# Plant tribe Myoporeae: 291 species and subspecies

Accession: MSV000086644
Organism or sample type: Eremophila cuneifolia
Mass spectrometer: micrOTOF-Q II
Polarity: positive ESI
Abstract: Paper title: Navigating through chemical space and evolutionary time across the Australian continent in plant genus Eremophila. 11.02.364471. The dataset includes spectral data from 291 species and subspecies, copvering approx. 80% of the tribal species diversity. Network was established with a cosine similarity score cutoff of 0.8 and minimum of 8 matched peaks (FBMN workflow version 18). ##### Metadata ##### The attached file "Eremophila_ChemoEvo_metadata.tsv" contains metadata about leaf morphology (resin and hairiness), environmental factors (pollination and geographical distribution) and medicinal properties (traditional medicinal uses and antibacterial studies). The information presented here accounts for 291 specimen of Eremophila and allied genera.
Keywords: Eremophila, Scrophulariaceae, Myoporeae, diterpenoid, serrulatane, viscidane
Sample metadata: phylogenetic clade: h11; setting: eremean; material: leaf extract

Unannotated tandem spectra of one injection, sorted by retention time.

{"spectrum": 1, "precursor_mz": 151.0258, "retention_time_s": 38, "mz": [66.018,67.025,68.019,68.982,69.982,70.981,82.013,83.014,86.994,88.989,96.989,107.044,110.009,111.011,112.005,128.018,129.018,130.013,148.047], "intensity": [223,27,57,999,94,99,231,30,217,57,115,22,421,49,22,178,64,60,26]}

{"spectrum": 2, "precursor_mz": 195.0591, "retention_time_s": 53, "mz": [68.048,77.038,77.063,78.045,79.056,81.034,81.070,82.073,91.055,93.069,94.071,97.068,103.052,104.056,105.043,105.066,107.058,109.067,119.051,121.065,122.069,131.062,133.058,134.040,137.053,149.058,150.079,151.071,159.042,177.056], "intensity": [33,361,59,49,137,168,227,49,440,402,52,38,342,67,96,63,41,43,55,999,43,35,48,38,34,223,44,43,37,34]}

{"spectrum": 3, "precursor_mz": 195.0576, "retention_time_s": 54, "mz": [67.054,77.038,78.043,79.051,81.033,81.071,91.056,92.060,93.070,94.043,94.074,95.046,103.055,104.061,105.067,111.008,121.065,122.069,131.049,133.059,135.079,147.045,149.059,150.060,159.047,177.050,193.129], "intensity": [54,352,49,192,129,143,345,29,390,32,37,87,322,31,102,31,999,61,47,38,73,46,177,30,49,35,32]}

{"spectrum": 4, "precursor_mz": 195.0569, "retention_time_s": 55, "mz": [53.036,77.040,78.039,79.052,81.036,81.071,89.056,91.055,93.070,94.071,95.047,103.055,105.045,105.068,107.046,109.064,111.007,119.054,121.065,122.069,131.052,133.061,137.059,149.059,150.073,151.084,180.098], "intensity": [46,354,63,150,37,277,32,560,376,32,42,303,71,84,58,35,32,36,999,115,49,57,28,241,29,33,41]}

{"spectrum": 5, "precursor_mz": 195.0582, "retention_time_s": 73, "mz": [77.039,79.054,79.079,80.068,81.030,81.068,91.054,93.069,95.045,103.054,104.056,105.044,105.070,107.051,119.049,121.064,122.066,131.051,149.060,159.046], "intensity": [411,89,62,70,77,172,420,424,51,201,64,48,60,119,53,999,165,108,369,105]}

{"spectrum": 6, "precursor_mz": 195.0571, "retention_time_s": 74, "mz": [69.045,77.039,78.040,79.055,81.033,81.069,82.073,91.054,92.060,93.068,94.070,95.048,102.043,103.055,105.068,121.065,122.073,131.049,135.044,139.032,149.059,150.060,159.039], "intensity": [39,414,66,35,57,183,34,552,36,395,37,68,48,245,68,999,114,90,51,49,285,42,54]}

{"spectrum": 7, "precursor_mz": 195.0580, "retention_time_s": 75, "mz": [74.056,77.039,78.044,79.055,81.034,81.068,90.049,91.054,92.064,93.070,95.054,103.054,104.066,105.042,105.071,121.064,122.067,131.050,134.040,149.058,159.057,177.053], "intensity": [30,490,46,79,93,117,30,528,31,507,70,190,41,65,119,999,65,110,38,171,36,46]}

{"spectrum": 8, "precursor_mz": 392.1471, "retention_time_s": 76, "mz": [85.026,105.067,121.064,122.067,127.039,133.063,149.060,150.063,159.048,160.072,167.071,168.070,177.054,178.055,179.073,195.065,196.067,197.079,213.073,215.177,339.104], "intensity": [53,25,162,33,28,27,999,86,43,22,137,30,559,111,24,668,75,26,64,22,22]}

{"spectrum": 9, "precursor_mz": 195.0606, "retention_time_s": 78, "mz": [67.065,77.038,79.053,81.070,91.054,93.071,102.050,103.053,104.052,105.049,105.069,118.065,121.064,122.071,131.051,134.021,149.061], "intensity": [42,517,75,112,576,370,58,236,42,56,93,51,999,61,76,43,266]}

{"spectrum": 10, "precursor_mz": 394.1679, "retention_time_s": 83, "mz": [111.047,119.090,127.068,133.075,135.080,137.060,149.066,150.062,151.075,161.055,167.070,169.085,177.055,179.071,180.068,195.063,196.065,197.085,213.087,214.103,215.090,215.140], "intensity": [59,57,60,55,200,76,165,90,97,82,64,58,263,999,94,180,58,157,53,64,350,57]}

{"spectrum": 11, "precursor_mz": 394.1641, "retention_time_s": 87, "mz": [81.072,85.027,97.061,99.045,109.065,123.083,127.041,133.064,135.082,136.088,137.062,145.051,149.067,151.077,152.077,153.058,161.056,162.059,179.070,180.070,195.073,197.081,198.086,215.092], "intensity": [22,58,23,23,65,20,37,49,179,31,29,79,62,74,26,23,133,22,999,56,31,171,58,254]}

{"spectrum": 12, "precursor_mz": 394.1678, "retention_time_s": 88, "mz": [81.071,85.027,109.065,127.075,128.036,133.065,135.081,137.059,149.079,151.073,153.053,161.060,162.060,179.069,180.072,197.078,198.091,215.091,216.101], "intensity": [23,26,36,27,23,49,162,35,25,99,27,119,28,999,81,177,28,297,46]}

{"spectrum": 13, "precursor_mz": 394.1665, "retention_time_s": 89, "mz": [81.070,85.028,99.047,109.065,127.043,133.067,135.081,137.059,145.045,151.076,152.080,153.055,161.059,167.105,177.056,179.070,180.073,195.066,197.079,198.083,215.092], "intensity": [65,49,21,50,27,29,132,34,34,138,24,27,118,24,32,999,78,35,167,31,261]}

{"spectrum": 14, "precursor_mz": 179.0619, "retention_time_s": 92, "mz": [65.036,77.035,78.043,79.055,80.030,80.070,81.034,81.073,89.040,91.055,93.067,103.054,105.070,107.050,109.028,115.052,118.046,119.050,133.065,134.065,135.077,138.034,161.058,163.038], "intensity": [62,221,73,472,95,64,60,175,92,134,54,240,999,69,88,92,55,174,302,55,85,111,491,69]}

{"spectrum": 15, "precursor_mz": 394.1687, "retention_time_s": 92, "mz": [81.068,85.028,97.028,105.069,109.027,133.064,134.062,135.079,137.061,149.061,151.076,161.062,162.066,177.054,179.070,180.074,181.079,197.082,198.089,215.091,216.096], "intensity": [52,36,34,23,21,100,21,230,42,27,102,120,23,22,999,150,28,236,30,422,68]}

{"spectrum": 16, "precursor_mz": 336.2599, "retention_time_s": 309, "mz": [70.066,109.104,145.026,176.029,177.052,178.159,179.164,180.181,291.072], "intensity": [154,71,52,48,108,999,185,67,43]}

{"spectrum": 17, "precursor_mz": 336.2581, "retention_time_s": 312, "mz": [70.065,72.078,83.046,101.075,107.083,109.100,127.035,145.033,177.056,178.158,179.159], "intensity": [264,37,35,39,32,109,30,48,46,999,104]}

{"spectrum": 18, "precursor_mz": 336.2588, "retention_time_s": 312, "mz": [67.054,70.066,72.081,85.028,100.074,101.072,109.099,110.099,131.003,177.051,178.158,179.160,179.194,296.722], "intensity": [34,232,32,35,74,59,95,41,34,132,999,119,87,33]}

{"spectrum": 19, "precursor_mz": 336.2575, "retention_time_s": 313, "mz": [70.065,72.082,101.070,109.104,177.060,178.159,179.165], "intensity": [201,42,45,61,49,999,195]}

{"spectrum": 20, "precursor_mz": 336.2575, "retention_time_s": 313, "mz": [67.053,70.065,72.077,81.040,100.077,109.106,167.149,178.159,179.165,197.123], "intensity": [29,153,48,23,22,28,36,999,124,30]}

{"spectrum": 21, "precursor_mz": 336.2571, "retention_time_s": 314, "mz": [67.051,70.063,79.058,100.074,101.072,109.104,110.095,143.086,149.099,149.152,177.056,178.160,179.163,206.159], "intensity": [35,195,31,38,84,60,49,39,27,27,85,999,126,24]}

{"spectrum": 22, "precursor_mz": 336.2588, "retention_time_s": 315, "mz": [67.053,70.065,72.085,101.069,105.072,109.101,110.102,149.139,177.053,178.158,179.161,193.113,239.214,259.133,265.208], "intensity": [29,178,20,33,25,46,31,23,34,999,174,25,24,23,29]}

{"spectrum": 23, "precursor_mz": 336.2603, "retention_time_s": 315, "mz": [70.065,72.082,100.074,101.068,107.086,109.104,110.096,143.076,149.093,177.058,178.158,179.163,283.132], "intensity": [203,41,43,33,28,34,66,22,30,32,999,156,26]}

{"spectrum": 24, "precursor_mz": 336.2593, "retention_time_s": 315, "mz": [70.064,101.074,109.101,110.099,136.092,143.078,163.035,177.061,178.160,179.162,203.146,206.147,206.176], "intensity": [188,29,54,29,26,42,28,54,999,154,31,31,24]}

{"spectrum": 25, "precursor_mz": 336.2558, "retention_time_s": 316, "mz": [70.064,72.090,85.063,100.073,109.099,117.099,136.110,143.080,145.029,177.057,178.157,179.158,201.069], "intensity": [143,33,33,43,47,28,23,22,23,27,999,134,31]}

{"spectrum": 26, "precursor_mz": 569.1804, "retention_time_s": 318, "mz": [145.028,177.055,178.063,178.105,195.065,207.093,213.077,219.097,249.117,371.113,389.185], "intensity": [52,999,64,68,135,70,45,105,85,57,45]}

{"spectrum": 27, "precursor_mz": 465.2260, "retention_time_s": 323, "mz": [69.033,71.051,73.026,81.067,85.027,93.068,95.087,97.027,98.071,107.087,109.103,115.038,127.038,133.050,135.119,145.049,149.050,149.091,151.108,153.127,154.134,159.091,163.060,165.140,173.094,193.117,194.111,207.139,233.163,251.159,303.172,315.183,333.205], "intensity": [53,133,96,66,171,117,50,122,42,208,53,163,90,177,160,131,53,60,53,999,68,42,99,49,50,51,52,61,55,47,42,113,43]}

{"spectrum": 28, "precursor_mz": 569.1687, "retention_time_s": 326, "mz": [127.036,137.061,163.051,177.056,178.055,179.067,181.058,195.066,213.070,219.102,249.107,267.144,339.114,389.111], "intensity": [30,32,32,999,123,30,29,278,57,42,118,29,110,68]}

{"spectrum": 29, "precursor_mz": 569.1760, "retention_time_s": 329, "mz": [177.054,178.061,195.064,196.068,213.070,239.136,249.111,250.110,250.154,267.129,321.092,339.108,371.102,389.150,408.146,460.121], "intensity": [999,93,298,48,44,31,203,65,27,32,55,62,43,28,33,27]}

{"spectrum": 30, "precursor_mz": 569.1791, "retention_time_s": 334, "mz": [145.028,146.029,177.055,178.060,195.066,196.064,197.082,213.078,219.110,249.113,267.121,321.103,339.100,339.175,371.113,389.121,389.198,551.197], "intensity": [56,26,999,146,316,49,32,127,40,153,33,37,81,42,38,50,32,45]}
